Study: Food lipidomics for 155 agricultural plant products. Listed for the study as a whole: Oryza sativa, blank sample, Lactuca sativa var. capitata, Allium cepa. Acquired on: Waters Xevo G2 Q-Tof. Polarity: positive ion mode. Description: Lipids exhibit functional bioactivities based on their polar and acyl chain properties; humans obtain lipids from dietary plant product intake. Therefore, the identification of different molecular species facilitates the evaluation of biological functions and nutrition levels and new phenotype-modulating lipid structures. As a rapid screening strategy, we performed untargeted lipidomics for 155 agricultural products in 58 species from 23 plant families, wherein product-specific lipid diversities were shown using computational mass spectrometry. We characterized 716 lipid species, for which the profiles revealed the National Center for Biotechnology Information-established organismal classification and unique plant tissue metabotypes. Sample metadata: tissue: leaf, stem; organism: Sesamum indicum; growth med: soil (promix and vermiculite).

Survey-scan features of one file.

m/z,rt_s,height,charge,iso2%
190.9603,608,6.7e2,-,-
908.8475,608,4.5e2,-,-
151.1245,608,4.5e2,-,-
149.9289,608,6.8e2,-,-
409.3887,608,5.2e2,-,-
445.3723,608,3.5e2,-,-
536.4264,608,3.5e2,-,-
169.1351,609,1.0e3,-,-
139.1222,609,5.7e2,-,-
155.1187,609,3.3e2,-,-
207.1613,609,3.1e2,-,-
391.2862,609,1.1e3,-,-
872.5774,609,9.0e2,-,-
1035.9227,609,4.2e2,-,-
156.1394,609,3.8e2,-,-
1569.4596,609,6.6e2,-,-
111.0923,609,9.0e2,-,-
125.1095,609,4.4e2,-,-
338.3432,610,3.2e2,-,-
149.0247,610,9.4e2,-,-
536.4311,610,6.2e2,-,-
986.9104,610,4.7e2,-,-
690.4981,610,3.7e2,-,-
206.1533,610,3.2e2,-,-
926.8837,611,1.0e3,-,-
946.8644,611,4.2e2,-,-
183.1494,611,4.2e2,-,-
910.8690,611,3.8e2,-,-
984.9193,611,8.2e2,-,-
129.1028,611,5.3e2,-,-
429.3706,611,3.6e2,-,-
893.5494,611,3.2e2,-,-
872.5686,611,1.1e3,1,-
1569.4957,611,7.6e2,-,-
409.3806,611,6.1e2,-,-
190.9583,611,5.1e2,-,-
114.0957,611,3.5e2,-,-
925.8604,612,4.7e2,-,-
199.1708,612,4.4e2,-,-
984.8953,612,4.1e2,-,-
155.1232,612,3.3e2,-,-
1568.4701,612,1.4e3,-,-
946.8818,612,4.9e2,-,-
169.1314,612,9.4e2,-,-
392.2843,612,2.9e2,-,-
908.8514,612,4.6e2,-,-
714.5042,612,3.5e2,-,-
1048.8947,613,8.1e2,1,-
188.9600,613,7.1e2,-,-
886.8627,613,6.3e2,-,-
947.8797,613,2.9e2,-,-
908.8649,613,5.2e2,1,-
277.2174,613,3.5e2,-,-
410.3837,613,3.4e2,-,-
190.9614,614,5.9e2,-,-
884.8217,614,4.4e2,-,-
1567.4834,615,1.3e3,-,-
429.3744,615,6.7e2,-,-
934.8947,615,6.3e2,-,-
758.5466,615,3.4e2,-,-
114.0919,615,3.1e2,-,-
1048.8933,615,1.0e3,-,-
279.1594,615,4.4e2,-,-
199.1695,615,3.9e2,-,-
128.1102,615,3.8e2,-,-
950.8333,615,7.8e2,-,-
893.5475,615,4.3e2,-,-
756.5581,615,3.2e2,-,-
962.9099,616,6.4e2,-,-
950.8161,616,4.0e2,-,-
1568.4501,616,1.1e3,-,-
1049.9226,616,4.4e2,-,-
1181.0415,616,3.0e2,1,-
1570.4783,616,3.0e2,-,-
170.1335,616,8.4e2,-,-
951.8505,616,4.2e2,-,-
1181.0232,616,3.9e2,-,-
430.3725,616,3.0e2,-,-
391.2829,617,1.5e3,-,-
139.1211,617,3.7e2,-,-
429.3669,617,3.6e2,-,-
114.0878,617,3.1e2,-,-
183.1503,617,7.2e2,-,-
935.8848,617,4.3e2,-,-
301.2147,617,4.0e2,-,-
951.8311,617,3.6e2,-,-
758.5842,617,3.2e2,-,-
190.9585,618,6.1e2,-,-
894.5498,618,4.6e2,-,-
151.1221,618,4.2e2,-,-
1567.4836,618,6.9e2,-,-
392.2859,618,6.2e2,-,-
872.5745,618,1.0e3,-,-
156.1418,618,4.8e2,-,-
794.7472,618,4.6e2,-,-
756.5549,618,3.3e2,-,-
114.0901,619,5.7e2,-,-
794.7817,619,3.7e2,-,-
536.4362,619,3.5e2,-,-
151.1214,619,6.1e2,-,-
934.8855,619,5.1e2,-,-
795.7657,619,3.6e2,-,-
899.8520,619,5.0e2,-,-
960.8960,619,7.2e2,-,-
128.1067,619,6.3e2,-,-
279.1609,619,5.3e2,-,-
241.2093,619,3.1e2,-,-
1573.4382,619,2.9e2,-,-
409.3829,620,5.4e2,-,-
973.8738,620,4.1e2,-,-
170.1300,620,1.0e3,-,-
188.9587,620,8.2e2,-,-
935.8702,620,5.2e2,-,-
183.1487,620,5.0e2,-,-
961.9030,620,3.6e2,-,-
391.2832,620,1.3e3,-,-
190.9573,620,6.6e2,-,-
429.3812,620,4.1e2,-,-
167.0367,620,3.7e2,-,-
111.0950,621,6.6e2,-,-
893.5329,621,3.2e2,-,-
338.3477,621,4.2e2,-,-
834.8164,621,2.9e2,-,-
111.0919,621,7.7e2,-,-
149.9307,622,7.2e2,-,-
784.5702,622,3.5e2,-,-
1570.4625,622,2.9e2,-,-
794.7691,622,3.3e2,1,-
147.9324,622,6.9e2,-,-
301.2225,622,5.4e2,-,-
782.5532,623,3.2e2,-,-
409.3790,623,2.9e2,-,-
111.0892,623,1.0e3,-,-
872.5837,623,7.1e2,-,-
139.1228,623,4.7e2,-,-
1570.4809,624,6.0e2,-,-
139.1271,624,3.2e2,-,-
155.1177,624,2.9e2,-,-
1568.4645,624,1.2e3,-,-
922.8868,624,7.4e2,-,-
190.9587,624,6.6e2,-,-
986.9004,624,3.8e2,-,-
1439.0147,624,3.1e2,-,-
1567.4634,625,1.0e3,-,-
961.8974,625,5.1e2,1,-
427.3701,625,4.7e2,-,-
142.1241,625,3.2e2,-,-
391.2879,625,1.3e3,-,-
1568.5001,625,6.5e2,-,-
171.1502,625,4.4e2,-,-
170.1326,625,7.9e2,-,-
167.0324,625,4.8e2,-,-
207.1635,625,3.6e2,-,-
976.7265,625,3.1e2,-,-
1569.4581,626,7.1e2,-,-
927.8773,626,6.7e2,-,-
279.1564,626,3.4e2,-,-
850.7833,626,3.0e2,-,-
926.8786,626,6.2e2,-,-
155.1164,626,3.7e2,-,-
872.5761,626,8.9e2,-,-
888.8460,626,8.4e2,-,-
986.9086,626,6.0e2,-,-
929.8792,626,3.5e2,-,-
392.2871,626,3.2e2,-,-
977.7088,627,7.2e2,-,-
188.9602,627,4.2e2,-,-
928.8722,627,5.8e2,-,-
114.0932,627,3.0e2,-,-
975.7019,627,3.9e2,1,-
147.9319,628,9.7e2,-,-
912.8526,628,3.3e2,-,-
1568.4663,628,1.1e3,-,-
987.9138,628,5.4e2,-,-
139.1232,628,3.8e2,-,-
978.7115,628,2.9e2,-,-
1570.4619,628,4.9e2,-,-
1444.0992,628,3.1e2,-,-
1445.0711,628,3.0e2,-,-
155.1145,629,3.6e2,-,-
756.5570,629,3.4e2,-,-
986.8945,629,4.3e2,-,-
975.7095,629,3.2e2,-,-
149.0247,629,9.2e2,-,-
1567.4269,629,5.3e2,-,-
987.9312,629,5.0e2,-,-
427.3884,629,4.9e2,-,-
922.8961,629,3.5e2,-,-
129.1048,629,3.0e2,-,-
913.8625,629,3.0e2,-,-
149.9281,630,5.4e2,-,-
758.5717,630,3.4e2,-,-
409.3813,630,2.9e2,-,-
888.8330,630,9.2e2,-,-
922.8676,630,3.4e2,-,-
427.3755,630,6.8e2,-,-
128.1076,630,4.8e2,-,-
171.1492,630,3.2e2,-,-
894.5648,630,3.0e2,-,-
169.1342,631,1.2e3,-,-
450.3526,631,4.0e2,-,-
279.1605,631,3.1e2,-,-
1570.4647,631,4.1e2,-,-
170.1302,631,8.8e2,-,-
139.1218,631,3.8e2,-,-
986.9121,632,3.8e2,-,-
409.3887,632,3.8e2,-,-
1567.4557,632,1.0e3,-,-
1569.4918,632,7.9e2,-,-
190.9628,632,5.2e2,-,-
900.8803,632,3.3e2,-,-
1012.9247,632,4.3e2,-,-
391.2838,633,1.4e3,-,-
118.0897,633,5.9e2,-,-
873.5685,633,3.4e2,-,-
886.8528,633,9.9e2,-,-
301.2175,633,3.6e2,-,-
167.0345,633,4.5e2,-,-
1570.4980,633,2.9e2,-,-
190.9597,633,4.0e2,-,-
170.1268,634,9.3e2,-,-
188.9582,634,6.2e2,-,-
114.0906,634,5.4e2,-,-
170.1356,634,5.8e2,-,-
151.1207,634,4.4e2,-,-
219.1741,634,3.2e2,-,-
872.5770,634,9.7e2,-,-
171.1486,634,4.9e2,-,-
409.3821,635,3.8e2,-,-
949.8861,635,2.9e2,-,-
758.5619,635,4.0e2,-,-
914.8845,636,9.9e2,1,-
893.5205,636,5.6e2,-,-
429.3670,636,5.3e2,-,-
936.8897,636,4.1e2,-,-
955.8894,636,3.2e2,-,-
139.1222,636,3.6e2,-,-
917.8271,636,3.1e2,-,-
129.1050,637,5.2e2,-,-
758.5787,637,4.5e2,-,-
1568.4688,637,9.2e2,-,-
171.1521,637,5.6e2,-,-
1570.4682,637,4.1e2,-,-
760.5730,637,3.0e2,-,-
429.3779,637,2.9e2,-,-
183.1481,637,5.1e2,-,-
111.0890,637,4.0e2,-,-
149.9317,638,1.1e3,-,-
941.9186,638,3.0e2,-,-
190.9582,638,7.1e2,-,-
427.3774,638,3.7e2,-,-
171.1351,638,5.6e2,-,-
392.2892,638,3.3e2,-,-
155.1180,638,3.1e2,-,-
893.5398,638,4.5e2,-,-
936.8803,638,3.5e2,-,-
894.5217,638,3.4e2,-,-
936.8922,639,4.1e2,-,-
953.9153,639,1.0e3,-,-
940.9088,640,6.0e2,-,-
933.7927,640,5.4e2,-,-
872.5626,640,5.4e2,1,-
918.8243,640,4.6e2,-,-
872.6057,640,7.3e2,-,-
914.8556,640,9.5e2,-,-
941.8876,640,4.2e2,-,-
391.2841,641,1.5e3,-,-
953.8982,641,1.2e3,-,-
1569.4675,641,4.1e2,-,-
139.1270,641,4.1e2,-,-
894.5452,641,3.4e2,-,-
941.9111,641,3.2e2,-,-
955.9064,641,8.3e2,-,-
917.8347,641,8.5e2,-,-
536.4378,641,4.9e2,-,-
167.0393,641,3.4e2,-,-
129.1056,641,3.4e2,-,-
125.1129,641,3.3e2,-,-
114.0967,641,3.0e2,-,-
128.1107,642,3.5e2,-,-
872.5811,642,9.7e2,1,-
893.5493,642,6.6e2,-,-
139.1227,642,3.6e2,-,-
1570.4442,642,5.3e2,-,-
954.9022,643,1.3e3,-,-
1568.4664,643,9.5e2,-,-
235.1727,643,4.3e2,-,-
149.0252,643,8.9e2,-,-
915.8803,643,5.3e2,-,-
1569.4404,643,4.1e2,-,-
147.9341,644,1.0e3,-,-
1020.9041,644,6.2e2,-,-
129.0711,644,3.5e2,-,-
391.2793,644,8.5e2,-,-
1567.4512,644,1.4e3,-,-
125.1088,645,5.8e2,-,-
129.0992,645,4.6e2,-,-
151.1240,645,3.9e2,-,-
1128.0744,645,3.0e2,1,-
1021.8951,645,5.7e2,-,-
1069.7499,645,2.9e2,-,-
1006.9039,645,4.2e2,-,-
137.1100,645,2.9e2,-,-
1127.0517,646,4.8e2,-,-
1020.9111,646,8.3e2,-,-
170.1310,646,7.4e2,-,-
183.1534,646,5.3e2,-,-
1019.8892,646,1.2e3,-,-
872.5647,646,7.7e2,-,-
149.0268,646,6.1e2,-,-
1568.4928,646,4.9e2,-,-
149.9332,646,6.7e2,-,-
207.1570,646,5.6e2,-,-
301.2166,646,5.1e2,-,-
1475.2324,646,3.0e2,-,-
149.9356,647,8.2e2,-,-
139.1236,647,3.4e2,-,-
962.9038,647,3.0e2,-,-
111.0943,647,9.6e2,-,-
1067.7475,647,3.4e2,-,-
188.9632,647,8.8e2,-,-
409.3859,647,6.6e2,-,-
171.1511,647,5.3e2,-,-
139.1281,647,3.7e2,-,-
1068.7376,647,3.5e2,-,-
338.3428,647,3.0e2,-,-
1019.8751,647,6.4e2,-,-
190.9599,647,6.2e2,-,-
391.2892,648,1.1e3,-,-
279.1648,648,3.8e2,-,-
1128.0626,648,5.0e2,-,-
1067.6991,648,3.6e2,-,-
391.2820,649,1.2e3,-,-
409.3792,649,9.4e2,-,-
690.4994,649,4.1e2,-,-
155.1258,649,3.5e2,-,-
1569.4345,649,4.4e2,-,-
427.3819,649,4.4e2,-,-
171.1503,649,3.5e2,-,-
429.3765,650,3.5e2,-,-
1567.4875,650,4.2e2,-,-
535.4253,650,3.4e2,-,-
151.1296,650,3.6e2,-,-
1003.0082,650,3.2e2,-,-
980.8770,650,3.0e2,-,-
1019.8636,650,2.9e2,-,-
129.1050,651,5.5e2,-,-
338.3379,651,4.0e2,-,-
450.3570,651,3.6e2,-,-
1233.0980,651,3.1e2,-,-
169.1374,651,9.6e2,-,-
1568.4661,651,7.0e2,-,-
1260.1612,651,5.3e2,-,-
279.1616,651,3.2e2,-,-
1262.1607,651,3.0e2,-,-
1021.8917,651,3.0e2,-,-
391.2894,651,1.0e3,-,-
301.2187,651,3.9e2,-,-
147.9310,651,8.7e2,-,-
979.8586,651,6.2e2,-,-
928.8985,651,3.0e2,-,-
147.9348,652,7.9e2,-,-
183.1470,652,4.5e2,-,-
279.1662,652,4.2e2,-,-
1567.4174,652,3.5e2,-,-
863.8758,652,3.3e2,-,-
927.9181,652,3.0e2,-,-
151.1253,652,5.2e2,-,-
156.1416,652,4.1e2,-,-
392.2885,652,4.1e2,-,-
894.5493,652,3.3e2,-,-
1004.0479,652,3.0e2,-,-
862.8549,653,9.8e2,-,-
183.1515,653,5.7e2,-,-
863.8429,653,4.9e2,-,-
190.9618,653,6.8e2,-,-
279.1554,653,5.8e2,-,-
872.5893,653,4.8e2,-,-
427.3746,653,5.6e2,-,-
301.2131,653,3.7e2,-,-
1260.1724,654,5.9e2,-,-
1568.4273,654,5.4e2,-,-
1569.4770,654,3.5e2,-,-
207.1632,654,3.2e2,-,-
864.8715,654,3.9e2,-,-
188.9628,655,7.4e2,-,-
926.8949,655,1.5e3,1,-
183.1556,655,4.4e2,-,-
151.1271,655,3.0e2,-,-
955.8689,655,5.5e2,-,-
967.9073,655,4.1e2,-,-
1567.4903,655,3.7e2,-,-
198.1619,655,3.7e2,-,-
149.9341,656,8.2e2,-,-
1568.4792,656,5.8e2,-,-
954.9049,656,7.0e2,-,-
111.0926,656,6.6e2,-,-
409.3835,656,3.7e2,-,-
128.1107,656,5.6e2,-,-
914.9045,656,3.9e2,-,-
